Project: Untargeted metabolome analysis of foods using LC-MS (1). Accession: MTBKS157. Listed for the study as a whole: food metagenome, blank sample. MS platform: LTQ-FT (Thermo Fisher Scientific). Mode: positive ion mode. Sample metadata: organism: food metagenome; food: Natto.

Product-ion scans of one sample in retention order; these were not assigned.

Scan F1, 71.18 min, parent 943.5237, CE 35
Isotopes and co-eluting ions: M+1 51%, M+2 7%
mz = { 400.9840, 528.9064, 600.4796, 665.9699, 779.3925, 796.8127, 802.0073, 895.2313, 904.0206, 908.3240 };
rel_int = { 0.498, 0.467, 0.748, 0.500, 0.905, 0.781, 0.528, 1.000, 0.903, 0.540 };

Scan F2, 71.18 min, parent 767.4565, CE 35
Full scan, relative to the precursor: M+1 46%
mz = { 406.0027, 423.3100, 447.0876, 456.4266, 578.7472, 653.4858, 664.5115, 739.0381, 748.4503, 749.5793 };
rel_int = { 0.403, 0.550, 0.342, 0.314, 0.764, 0.467, 0.515, 0.691, 0.533, 1.000 };

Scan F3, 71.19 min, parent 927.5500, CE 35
mz = { 527.2634, 766.4150, 801.4396, 811.1071, 837.7254, 850.1533, 865.9294, 877.5956, 878.6147, 909.3345 };
rel_int = { 0.857, 0.346, 0.325, 0.377, 0.641, 0.688, 0.488, 0.578, 0.357, 1.000 };

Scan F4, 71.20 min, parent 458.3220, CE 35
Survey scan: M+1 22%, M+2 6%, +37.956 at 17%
mz = { 255.1976, 327.3198, 345.3275, 394.2758, 411.7056, 412.3885, 422.2443, 428.0136, 440.3478, 449.0520 };
rel_int = { 0.024, 0.623, 0.010, 0.012, 0.038, 0.525, 0.017, 0.011, 1.000, 0.020 };

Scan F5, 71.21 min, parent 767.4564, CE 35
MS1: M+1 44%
mz = { 597.8058, 633.0637, 636.3146, 642.7416, 670.6409, 676.7161, 700.8203, 723.6019, 734.7006, 749.3013 };
rel_int = { 0.188, 0.256, 0.300, 0.291, 0.368, 0.198, 0.259, 1.000, 0.186, 0.626 };

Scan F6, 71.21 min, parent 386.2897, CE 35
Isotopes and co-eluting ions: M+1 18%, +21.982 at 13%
mz = { 129.0387, 252.0930, 256.2237, 268.1238, 279.1982, 297.1374, 322.2499, 350.1827, 368.2342 };
rel_int = { 0.015, 0.016, 0.029, 0.024, 0.013, 0.020, 0.019, 0.336, 1.000 };

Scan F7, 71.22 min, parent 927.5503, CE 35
mz = { 451.4250, 527.3384, 582.2668, 681.2479, 798.5567, 827.6850, 871.7216, 873.7521, 907.3979, 909.5782 };
rel_int = { 0.270, 1.000, 0.247, 0.323, 0.271, 0.275, 0.298, 0.268, 0.596, 0.947 };

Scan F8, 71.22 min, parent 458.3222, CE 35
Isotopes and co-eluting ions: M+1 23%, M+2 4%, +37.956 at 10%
mz = { 255.2728, 301.2606, 327.2520, 394.3745, 412.3571, 422.3100, 440.3320 };
rel_int = { 0.026, 0.256, 0.724, 0.013, 0.401, 0.021, 1.000 };

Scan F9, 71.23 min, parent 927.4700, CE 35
mz = { 438.1743, 500.4569, 516.5511, 521.4728, 725.5130, 728.6698, 808.5742, 860.5351, 900.4393 };
rel_int = { 0.351, 0.647, 0.310, 0.247, 0.708, 0.519, 0.393, 0.726, 1.000 };

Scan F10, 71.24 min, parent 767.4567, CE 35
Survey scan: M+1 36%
mz = { 348.1420, 418.2220, 469.6733, 540.6304, 574.8086, 595.2137, 644.9268, 723.8167, 749.9660, 758.9456 };
rel_int = { 0.385, 0.833, 0.576, 0.318, 0.386, 0.324, 0.325, 1.000, 0.863, 0.333 };

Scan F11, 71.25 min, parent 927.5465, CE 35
mz = { 455.2525, 527.2527, 552.8633, 564.4147, 735.4740, 763.9756, 814.7057, 883.5368, 884.1616, 918.5777 };
rel_int = { 0.366, 1.000, 0.747, 0.386, 0.367, 0.637, 0.424, 0.450, 0.361, 0.457 };

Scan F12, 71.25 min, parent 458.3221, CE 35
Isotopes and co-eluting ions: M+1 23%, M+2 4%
mz = { 255.2528, 301.2152, 327.2635, 394.2918, 412.2641, 422.3343, 440.3004 };
rel_int = { 0.014, 0.250, 0.665, 0.018, 0.387, 0.025, 1.000 };

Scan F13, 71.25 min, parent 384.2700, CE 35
mz = { 243.2008, 261.2168, 279.3292, 286.1498, 296.2292, 348.4037, 366.2888 };
rel_int = { 0.016, 0.030, 0.020, 0.022, 0.011, 0.028, 1.000 };

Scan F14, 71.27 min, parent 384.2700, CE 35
mz = { 261.1826, 279.1462, 286.0918, 348.2960, 366.3045 };
rel_int = { 0.036, 0.033, 0.018, 0.020, 1.000 };

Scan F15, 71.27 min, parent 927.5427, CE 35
mz = { 414.2817, 451.0226, 469.1769, 470.1632, 475.2234, 530.0151, 546.2896, 706.4835, 825.3271, 885.1069 };
rel_int = { 0.495, 0.468, 0.761, 1.000, 0.475, 0.780, 0.512, 0.455, 0.951, 0.616 };

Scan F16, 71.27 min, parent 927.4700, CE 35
mz = { 527.4006, 681.4156, 723.4315, 732.4864, 781.7991, 796.9710, 813.6976, 858.9485, 869.6096, 909.5779 };
rel_int = { 0.329, 0.243, 0.209, 0.219, 0.423, 0.334, 0.192, 0.257, 0.268, 1.000 };

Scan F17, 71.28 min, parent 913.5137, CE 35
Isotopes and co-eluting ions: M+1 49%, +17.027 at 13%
mz = { 463.4641, 592.4401, 665.2552, 714.6555, 743.6522, 757.6710, 782.4032, 868.6309, 878.5081, 896.5844 };
rel_int = { 0.358, 0.416, 0.414, 0.311, 0.428, 0.706, 0.863, 0.365, 0.538, 1.000 };

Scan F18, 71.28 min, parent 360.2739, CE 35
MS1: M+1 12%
mz = { 256.2188, 318.0753, 324.3333, 325.2325, 342.2563, 343.2580 };
rel_int = { 0.014, 0.010, 0.035, 0.033, 0.190, 1.000 };

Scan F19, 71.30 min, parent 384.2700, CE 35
mz = { 243.2371, 261.2292, 279.1768, 286.2326, 348.4095, 366.3714 };
rel_int = { 0.015, 0.042, 0.026, 0.015, 0.034, 1.000 };

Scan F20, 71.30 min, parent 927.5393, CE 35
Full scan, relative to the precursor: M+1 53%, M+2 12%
mz = { 456.7620, 581.6980, 629.2438, 678.5273, 795.0567, 796.4417, 808.6832, 827.8646, 871.4680, 905.5764 };
rel_int = { 0.776, 0.397, 0.575, 0.357, 0.391, 0.397, 0.391, 0.423, 0.387, 1.000 };

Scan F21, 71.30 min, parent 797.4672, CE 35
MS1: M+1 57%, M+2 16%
mz = { 423.1513, 424.3953, 441.3648, 581.3756, 599.3494, 600.2910, 617.0275, 705.4747, 779.4897, 780.7092 };
rel_int = { 0.241, 0.556, 0.797, 0.279, 0.486, 1.000, 0.212, 0.187, 0.246, 0.227 };

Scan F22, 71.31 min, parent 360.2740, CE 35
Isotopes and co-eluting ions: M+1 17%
mz = { 130.0328, 147.9928, 149.0051, 194.9452, 318.1168, 324.2819, 325.3108, 342.4141, 343.2344, 351.7984 };
rel_int = { 0.016, 0.048, 0.019, 0.021, 0.021, 0.031, 0.094, 0.512, 1.000, 0.018 };

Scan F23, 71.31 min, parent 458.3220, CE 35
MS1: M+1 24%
mz = { 301.2269, 302.3502, 327.2879, 328.3010, 394.2296, 412.2278, 413.3390, 422.2598, 440.2960, 441.2731 };
rel_int = { 0.248, 0.075, 0.562, 0.183, 0.012, 0.324, 0.224, 0.016, 1.000, 0.430 };

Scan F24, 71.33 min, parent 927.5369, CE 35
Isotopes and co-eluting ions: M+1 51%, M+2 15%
mz = { 527.2476, 681.7349, 734.4547, 794.6048, 828.7636, 839.7049, 854.1660, 861.6862, 871.3220, 878.0794 };
rel_int = { 0.408, 0.604, 0.552, 0.331, 0.342, 0.992, 1.000, 0.862, 0.597, 0.579 };

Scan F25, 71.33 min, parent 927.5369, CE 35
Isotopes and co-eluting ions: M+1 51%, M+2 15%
mz = { 379.2615, 459.1133, 766.3682, 794.2401, 797.4904, 802.0914, 862.5010, 887.7642, 888.7935, 910.2672 };
rel_int = { 0.265, 0.334, 0.203, 0.226, 0.213, 0.553, 0.386, 0.266, 0.209, 1.000 };

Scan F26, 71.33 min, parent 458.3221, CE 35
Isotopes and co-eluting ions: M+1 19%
mz = { 255.1869, 301.2021, 302.3510, 327.3103, 328.2751, 412.2874, 413.3683, 423.1739, 440.3064, 441.4197 };
rel_int = { 0.022, 0.263, 0.134, 0.625, 0.407, 0.306, 0.344, 0.039, 1.000, 0.774 };

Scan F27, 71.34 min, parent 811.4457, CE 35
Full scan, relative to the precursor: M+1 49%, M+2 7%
mz = { 421.3450, 424.3757, 455.3493, 613.1086, 720.4813, 723.3680, 767.7545, 773.0967, 793.6473, 800.0191 };
rel_int = { 0.461, 0.616, 0.961, 0.439, 1.000, 0.523, 0.660, 0.588, 0.720, 0.865 };

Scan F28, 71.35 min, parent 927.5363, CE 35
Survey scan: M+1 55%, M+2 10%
mz = { 356.0294, 469.3903, 653.4202, 710.6097, 725.3797, 788.4505, 814.7160, 873.0182, 891.1946, 908.6573 };
rel_int = { 0.492, 1.000, 0.462, 0.391, 0.522, 0.889, 0.566, 0.611, 0.545, 0.667 };

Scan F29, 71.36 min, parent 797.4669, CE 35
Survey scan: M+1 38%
mz = { 423.3209, 441.2787, 563.3748, 581.1981, 599.2640, 616.8050, 635.0451, 656.3879, 768.4973, 779.4221 };
rel_int = { 0.365, 0.648, 0.059, 0.215, 1.000, 0.124, 0.117, 0.062, 0.102, 0.175 };

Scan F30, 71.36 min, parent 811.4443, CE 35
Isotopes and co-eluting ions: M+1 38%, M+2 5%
mz = { 425.5040, 453.8099, 557.4382, 665.2656, 722.3934, 752.6335, 762.2335, 769.4330, 775.4354, 793.6933 };
rel_int = { 0.682, 0.442, 0.428, 0.592, 0.418, 0.566, 0.426, 0.433, 1.000, 0.660 };
